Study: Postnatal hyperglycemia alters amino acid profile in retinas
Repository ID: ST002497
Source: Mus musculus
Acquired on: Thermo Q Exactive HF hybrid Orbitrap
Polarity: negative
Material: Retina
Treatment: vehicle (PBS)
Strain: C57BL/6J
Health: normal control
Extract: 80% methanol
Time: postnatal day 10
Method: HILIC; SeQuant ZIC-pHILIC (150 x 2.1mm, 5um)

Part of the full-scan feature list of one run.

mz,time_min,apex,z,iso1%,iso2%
152.9164,14.81,3.5e4,-,-,-
292.8945,14.81,2.8e4,-,-,-
79.9561,14.81,2.7e4,-,-,-
412.8435,14.81,2.3e4,-,-,-
120.9365,14.81,2.0e4,-,-,-
232.8736,14.81,1.7e4,-,-,-
218.9043,14.83,9.1e4,-,-,-
254.8936,14.83,8.6e4,-,-,-
539.9840,14.83,5.8e4,1,9,-
434.8255,14.83,5.4e4,-,-,-
434.8351,14.83,2.7e4,-,-,-
330.8413,14.83,2.6e4,-,-,-
316.8721,14.83,2.5e4,-,-,-
91.0388,14.83,1.9e4,-,-,-
236.8830,14.83,1.9e4,-,-,-
167.5032,14.83,1.5e4,-,-,-
456.8077,14.85,7.7e4,1,7,17
336.0156,14.85,7.5e4,1,7,-
114.9350,14.85,4.7e4,-,-,-
180.9414,14.85,3.5e4,-,-,-
232.8827,14.85,2.7e4,-,-,-
259.8389,14.85,2.4e4,-,-,-
198.9264,14.85,2.1e4,-,-,-
576.7570,14.85,1.9e4,-,-,-
272.9045,14.85,1.5e4,-,-,-
98.9726,14.85,1.5e4,-,-,-
217.9079,14.85,1.4e4,-,-,-
290.9671,14.85,1.4e4,-,-,-
352.8323,14.85,1.3e4,-,-,-
659.9334,14.85,1.3e4,-,-,-
218.9128,14.88,1.9e4,-,-,-
294.8863,14.88,1.5e4,-,-,-
222.8797,14.88,1.4e4,-,-,-
554.7845,14.88,1.3e4,-,-,-
196.8842,14.90,3.3e4,-,-,-
238.8906,14.92,9.4e4,-,-,-
260.8728,14.92,4.5e4,-,-,-
358.8404,14.92,2.8e4,-,-,-
136.9513,14.92,2.4e4,-,-,-
456.8175,14.92,1.9e4,-,-,-
218.9435,14.92,1.2e4,-,-,-
336.8675,14.94,5.1e4,-,-,-
93.0177,14.94,4.4e4,-,-,-
358.8499,14.94,2.2e4,-,-,-
91.0051,14.94,1.7e4,-,-,-
176.9321,14.94,1.7e4,-,-,-
360.0238,14.94,1.5e4,-,-,-
380.8224,14.94,1.4e4,-,-,-
214.9681,14.97,9.9e4,1,5,10
348.9023,14.97,3.3e4,-,-,-
271.9245,14.97,1.8e4,-,-,-
272.9210,14.97,1.6e4,-,-,-
380.8316,14.97,1.3e4,-,-,-
192.9089,14.99,1.7e4,-,-,-
372.9703,15.01,9.4e4,1,10,6
293.9967,15.01,4.0e4,-,-,-
371.9739,15.01,2.6e4,-,-,-
336.8770,15.01,1.9e4,-,-,-
314.8951,15.01,1.8e4,-,-,-
238.9002,15.03,5.5e4,-,-,-
94.9626,15.03,2.4e4,-,-,-
264.8985,15.03,2.0e4,-,-,-
463.9985,15.03,1.6e4,-,-,-
236.9113,15.03,1.4e4,-,-,-
310.9688,15.03,1.3e4,-,-,-
224.9057,15.06,4.5e4,-,-,-
260.8824,15.06,3.0e4,-,-,-
262.0563,15.06,2.3e4,-,-,-
358.8594,15.06,1.2e4,-,-,-
254.9128,15.08,1.3e4,-,-,-
300.8750,15.08,1.3e4,-,-,-
213.0009,15.10,3.9e4,-,-,-
175.0238,15.10,2.8e4,-,-,-
310.9782,15.13,1.6e4,-,-,-
332.9601,15.13,1.3e4,-,-,-
174.9459,15.15,9.0e4,-,-,-
191.0659,15.15,7.9e4,1,6,-
205.0344,15.15,3.8e4,-,-,-
234.9830,15.15,2.4e4,-,-,-
338.9883,15.17,6.0e4,-,-,-
604.0700,15.17,4.4e4,1,21,-
301.5307,15.17,1.2e4,-,-,-
176.9349,15.17,1.2e4,-,-,-
216.9277,15.19,4.6e4,-,-,-
93.0177,15.19,4.0e4,-,-,-
194.9455,15.22,3.7e4,-,-,-
94.9960,15.24,2.5e4,-,-,-
191.0669,15.26,6.4e4,-,-,-
252.9237,15.29,2.1e4,-,-,-
98.9655,15.29,1.8e4,-,-,-
190.9716,15.31,6.5e4,-,-,-
484.0486,15.36,4.5e4,1,14,-
506.0304,15.36,1.4e4,-,-,-
740.1883,15.38,1.8e4,1,35,-
94.9623,15.45,2.5e4,-,-,-
369.5895,15.45,1.6e4,2,43,-
106.0398,15.47,4.4e4,-,-,-
107.0351,15.47,1.3e4,-,-,-
154.9644,15.52,1.8e4,-,-,-
132.8666,15.52,1.2e4,-,-,-
180.9510,15.54,3.1e4,-,-,-
117.0181,15.61,6.4e4,-,-,-
124.0062,15.61,4.9e4,-,-,-
422.0872,15.61,2.8e4,1,20,-
161.0080,15.61,1.9e4,-,-,-
147.0287,15.63,4.3e4,-,-,-
238.9098,15.63,2.7e4,-,-,-
198.9534,15.63,1.6e4,-,-,-
316.8871,15.63,1.2e4,-,-,-
224.9151,15.66,9.4e4,-,-,-
196.9279,15.66,3.1e4,-,-,-
260.8919,15.66,2.8e4,-,-,-
94.9627,15.66,2.6e4,-,-,-
236.9208,15.66,2.3e4,-,-,-
91.0053,15.66,1.6e4,-,-,-
136.9610,15.68,3.9e4,-,-,-
96.9761,15.73,8.0e4,-,-,-
118.9503,15.73,4.4e4,-,-,-
94.9962,15.73,2.8e4,-,-,-
92.0242,15.73,2.4e4,-,-,-
304.0605,15.77,3.8e4,-,-,-
93.0177,15.77,3.6e4,-,-,-
300.8845,15.77,1.5e4,-,-,-
154.0611,15.80,3.2e4,-,-,-
91.0383,15.86,1.4e4,-,-,-
154.9462,15.91,6.3e4,-,-,-
236.9525,15.91,1.2e4,-,-,-
196.9280,15.94,2.9e4,-,-,-
152.9260,15.94,1.9e4,-,-,-
91.0365,15.94,1.6e4,-,-,-
202.9329,15.94,1.3e4,-,-,-
93.0177,15.96,3.2e4,-,-,-
214.9387,15.96,1.3e4,-,-,-
248.0229,15.98,2.2e4,-,-,-
192.9187,16.00,2.6e4,-,-,-
94.9963,16.00,2.5e4,-,-,-
116.9817,16.00,1.6e4,-,-,-
579.0273,16.05,8.0e4,1,16,-
521.9833,16.07,3.4e4,1,12,-
94.9628,16.07,2.7e4,-,-,-
601.0093,16.07,1.6e4,-,-,-
203.8336,16.10,1.5e4,-,-,-
386.0333,16.10,1.4e4,-,-,-
313.9306,16.14,3.2e4,-,-,-
106.0399,16.14,2.4e4,-,-,-
240.8702,16.17,4.8e4,-,-,-
201.1348,16.17,3.7e4,-,-,-
208.9338,16.17,2.7e4,-,-,-
239.8708,16.17,1.8e4,-,-,-
237.8706,16.19,3.5e4,-,-,-
238.8695,16.19,3.4e4,-,-,-
94.9957,16.19,2.4e4,-,-,-
310.9017,16.19,1.7e4,-,-,-
234.8715,16.21,2.7e4,-,-,-
236.8698,16.21,1.8e4,-,-,-
94.9625,16.24,2.7e4,-,-,-
242.8722,16.24,1.9e4,-,-,-
132.8666,16.24,1.5e4,-,-,-
258.9029,16.26,1.7e4,-,-,-
98.9655,16.26,1.7e4,-,-,-
93.0177,16.33,3.5e4,-,-,-
258.8906,16.33,1.9e4,-,-,-
280.8729,16.37,1.5e4,-,-,-
328.0460,16.44,1.6e4,-,-,-
304.9005,16.44,1.4e4,-,-,-
264.9080,16.47,4.6e4,-,-,-
198.9356,16.47,1.4e4,-,-,-
234.9317,16.49,1.3e4,-,-,-
147.0287,16.53,2.9e4,-,-,-
194.9389,16.53,2.5e4,-,-,-
204.9125,16.53,1.8e4,-,-,-
180.9571,16.53,1.7e4,-,-,-
188.9384,16.56,1.1e5,-,-,-
174.9538,16.56,4.3e4,-,-,-
94.9625,16.56,2.7e4,-,-,-
244.9052,16.56,1.5e4,-,-,-
370.8726,16.58,1.7e4,-,-,-
328.8789,16.60,2.0e4,-,-,-
134.9719,16.63,2.9e4,-,-,-
154.9462,16.65,8.0e4,-,-,-
330.8797,16.65,1.7e4,-,-,-
94.9966,16.65,1.6e4,-,-,-
262.9070,16.67,3.0e4,-,-,-
272.9213,16.67,1.6e4,-,-,-
232.9241,16.69,6.6e4,-,-,-
146.9648,16.69,4.0e4,-,-,-
294.9031,16.69,4.0e4,-,-,-
334.8959,16.69,2.9e4,-,-,-
156.9539,16.69,1.4e4,-,-,-
196.9346,16.69,1.3e4,-,-,-
400.8677,16.69,1.3e4,-,-,-
93.0177,16.72,3.5e4,-,-,-
268.9240,16.72,1.6e4,-,-,-
233.9237,16.72,1.2e4,-,-,-
206.9491,16.74,2.7e4,-,-,-
96.9836,16.77,1.9e4,-,-,-
173.9565,16.79,6.3e4,-,-,-
118.9170,16.81,1.6e4,-,-,-
147.0287,16.86,2.8e4,-,-,-
170.9959,16.88,2.1e4,-,-,-
272.8829,16.88,2.0e4,-,-,-
93.0177,16.91,3.8e4,-,-,-
117.9274,16.93,2.3e4,-,-,-
94.9964,16.93,2.1e4,-,-,-
91.0388,16.93,1.8e4,-,-,-
505.9668,16.93,1.6e4,-,-,-
319.9609,16.96,4.6e4,-,-,-
483.9848,16.96,3.1e4,-,-,-
191.0661,16.96,2.3e4,-,-,-
190.9721,16.96,2.2e4,-,-,-
114.9351,16.98,5.6e4,-,-,-
440.0206,16.98,5.3e4,-,-,-
407.9896,16.98,2.9e4,-,-,-
173.0081,16.98,2.2e4,-,-,-
382.9991,16.98,2.1e4,-,-,-
424.0055,16.98,1.6e4,-,-,-
249.1450,16.98,1.6e4,-,-,-
751.0421,16.98,1.4e4,-,-,-
396.9988,16.98,1.2e4,-,-,-
319.9569,17.00,7.5e4,1,11,-
462.0028,17.00,4.7e4,-,-,-
424.0355,17.00,3.6e4,-,-,-
91.0385,17.00,2.1e4,-,-,-
375.0167,17.00,2.0e4,2,33,-
398.0389,17.00,2.0e4,-,-,-
91.0051,17.00,1.8e4,-,-,-
729.0603,17.00,1.6e4,-,-,-
413.0147,17.00,1.5e4,-,-,-
372.0079,17.00,1.4e4,-,-,-
353.0343,17.00,1.4e4,2,34,-
301.9558,17.00,1.1e4,-,-,-
663.1141,17.03,1.0e5,1,27,7
418.0387,17.03,7.3e4,1,12,-
419.9872,17.03,6.5e4,1,13,-
418.0293,17.03,6.4e4,1,11,-
685.0961,17.03,4.9e4,1,22,-
93.0176,17.03,4.1e4,-,-,-
146.0447,17.03,4.1e4,-,-,-
284.0408,17.03,3.7e4,1,15,-
358.0090,17.03,3.3e4,1,17,-
196.0605,17.03,3.3e4,-,-,-
707.0783,17.03,3.2e4,1,32,-
380.0288,17.03,3.1e4,-,-,-
440.0110,17.03,3.1e4,1,17,-
92.0242,17.03,3.0e4,-,-,-
294.9928,17.03,2.8e4,-,-,-
502.0130,17.03,2.1e4,-,-,-
379.9907,17.03,2.1e4,-,-,-
135.0301,17.03,2.0e4,-,-,-
137.5314,17.03,2.0e4,-,-,-
461.9928,17.03,1.6e4,-,-,-
401.9725,17.03,1.6e4,-,-,-
358.0173,17.03,1.5e4,-,-,-
258.0614,17.03,1.3e4,-,-,-
172.0605,17.05,3.7e4,-,-,-
128.5261,17.05,3.2e4,-,-,-
98.9656,17.05,1.8e4,-,-,-
361.0171,17.05,1.2e4,-,-,-
94.9917,17.10,5.2e4,-,-,-
209.0083,17.12,4.1e4,1,10,-
93.0177,17.12,3.9e4,-,-,-
491.9724,17.14,1.6e4,-,-,-
91.0364,17.17,1.8e4,-,-,-
195.9049,17.19,2.2e4,-,-,-
272.8828,17.19,2.0e4,-,-,-
313.9306,17.24,2.8e4,-,-,-
208.9338,17.24,2.2e4,-,-,-
175.0238,17.24,1.2e4,-,-,-
93.0177,17.26,4.0e4,-,-,-
98.9655,17.26,1.6e4,-,-,-
124.0062,17.28,3.2e4,-,-,-
94.9959,17.33,2.7e4,-,-,-
192.9187,17.35,2.1e4,-,-,-
310.9017,17.35,1.6e4,-,-,-
234.9316,17.35,1.3e4,-,-,-
224.9152,17.37,7.8e4,-,-,-
260.8919,17.37,1.7e4,-,-,-
98.9655,17.37,1.6e4,-,-,-
280.8729,17.37,1.5e4,-,-,-
238.9097,17.37,1.3e4,-,-,-
346.8447,17.37,1.3e4,-,-,-
94.9627,17.44,2.8e4,-,-,-
260.8825,17.44,1.2e4,-,-,-
183.9878,17.44,1.2e4,-,-,-
154.0611,17.47,1.9e4,-,-,-
94.9965,17.47,1.9e4,-,-,-
91.0052,17.47,1.6e4,-,-,-
258.9029,17.47,1.3e4,-,-,-
236.9208,17.49,2.1e4,-,-,-
194.9389,17.51,2.7e4,-,-,-
98.9655,17.54,1.5e4,-,-,-
264.9080,17.56,4.0e4,-,-,-
216.9277,17.56,2.0e4,-,-,-
93.0177,17.58,4.0e4,-,-,-
196.9280,17.58,2.2e4,-,-,-
94.9960,17.60,2.8e4,-,-,-
91.0364,17.60,1.7e4,-,-,-
171.0741,17.60,1.5e4,-,-,-
215.0641,17.65,1.3e4,-,-,-
330.8796,17.70,1.6e4,-,-,-
91.0386,17.72,1.5e4,-,-,-
107.0351,17.77,2.3e4,-,-,-
98.9656,17.77,1.4e4,-,-,-
198.9357,17.79,1.2e4,-,-,-
94.9964,17.81,2.5e4,-,-,-
94.9630,17.88,2.4e4,-,-,-
158.9334,17.90,4.6e4,-,-,-
238.9003,17.90,1.5e4,-,-,-
91.0054,17.90,1.4e4,-,-,-
91.0386,17.93,1.9e4,-,-,-
224.9057,18.02,3.2e4,-,-,-
370.8725,18.02,1.4e4,-,-,-
93.0177,18.04,3.8e4,-,-,-
194.9389,18.04,2.5e4,-,-,-
94.9624,18.07,2.8e4,-,-,-
91.0050,18.07,1.7e4,-,-,-
180.9571,18.11,2.0e4,-,-,-
159.1128,18.14,4.0e4,-,-,-
107.0351,18.14,3.9e4,-,-,-
109.0395,18.14,2.5e4,-,-,-
449.1047,18.14,2.4e4,1,19,-
264.8986,18.16,1.8e4,-,-,-
91.0054,18.21,1.6e4,-,-,-
244.9052,18.21,1.5e4,-,-,-
194.9389,18.25,2.7e4,-,-,-
94.9958,18.30,2.7e4,-,-,-
153.0658,18.32,2.0e4,-,-,-
199.0061,18.32,1.2e4,-,-,-
94.9623,18.35,2.8e4,-,-,-
394.8507,18.35,1.3e4,-,-,-
310.8772,18.37,1.3e4,-,-,-
306.1667,18.39,3.5e4,-,-,-
244.1661,18.39,1.4e4,-,-,-
194.9389,18.41,2.7e4,-,-,-
91.0364,18.44,1.7e4,-,-,-
156.9539,18.44,1.5e4,-,-,-
222.9142,18.48,6.8e4,-,-,-
194.9389,18.48,2.8e4,-,-,-
400.8676,18.48,2.3e4,-,-,-
93.0177,18.51,4.1e4,-,-,-
94.9629,18.51,2.7e4,-,-,-
328.8789,18.53,3.1e4,-,-,-
323.1456,18.53,2.8e4,-,-,-
246.9293,18.53,1.4e4,-,-,-
294.9031,18.55,5.3e4,-,-,-
262.9070,18.55,4.2e4,-,-,-
272.9214,18.55,2.1e4,-,-,-
258.8905,18.55,1.7e4,-,-,-
147.0287,18.62,1.7e4,-,-,-
112.9360,18.65,1.7e4,-,-,-
334.8959,18.67,4.2e4,-,-,-
194.9389,18.69,2.6e4,-,-,-
196.9347,18.69,1.6e4,-,-,-
234.9317,18.71,1.6e4,-,-,-
107.0351,18.71,1.5e4,-,-,-
134.9719,18.74,3.5e4,-,-,-
268.9240,18.76,2.3e4,-,-,-
94.9956,18.76,1.9e4,-,-,-
312.9139,18.78,1.3e4,-,-,-
194.9389,18.81,3.1e4,-,-,-
94.9629,18.85,2.6e4,-,-,-
106.0398,18.88,6.7e4,-,-,-
154.9462,18.95,8.5e4,-,-,-
94.9962,18.99,2.7e4,-,-,-
147.0287,19.01,1.9e4,-,-,-
93.0177,19.04,4.3e4,-,-,-
98.9656,19.04,1.9e4,-,-,-
391.0022,19.04,1.5e4,-,-,-
393.0031,19.04,1.5e4,-,-,-
94.9963,19.06,2.9e4,-,-,-
170.9959,19.06,2.2e4,-,-,-
462.9911,19.06,1.3e4,-,-,-
145.1290,19.09,2.1e4,-,-,-
219.0656,19.11,3.4e4,-,-,-
351.0095,19.11,1.8e4,-,-,-
237.1239,19.13,5.3e4,1,14,-
106.0398,19.13,3.7e4,-,-,-
265.0473,19.13,1.7e4,-,-,-
353.1779,19.13,1.2e4,-,-,-
313.1854,19.15,9.8e4,1,13,-
287.0386,19.15,3.1e4,-,-,-
145.1280,19.15,2.6e4,-,-,-
91.0388,19.15,2.0e4,-,-,-
287.0292,19.15,1.9e4,-,-,-
146.0941,19.15,1.6e4,-,-,-
269.0727,19.15,1.5e4,-,-,-
320.0620,19.15,1.4e4,-,-,-
203.0878,19.15,1.3e4,-,-,-
357.0265,19.18,5.0e4,-,-,-
93.0177,19.18,4.8e4,-,-,-
230.0752,19.18,3.7e4,-,-,-
241.0855,19.18,2.4e4,-,-,-
285.0377,19.18,2.1e4,-,-,-
169.0972,19.20,5.1e4,1,9,-
260.8732,19.20,4.0e4,-,-,-
94.9624,19.20,2.9e4,-,-,-
327.0311,19.20,2.2e4,-,-,-
91.0050,19.20,1.8e4,-,-,-
428.9606,19.20,1.3e4,-,-,-
229.0799,19.22,8.9e4,1,7,-
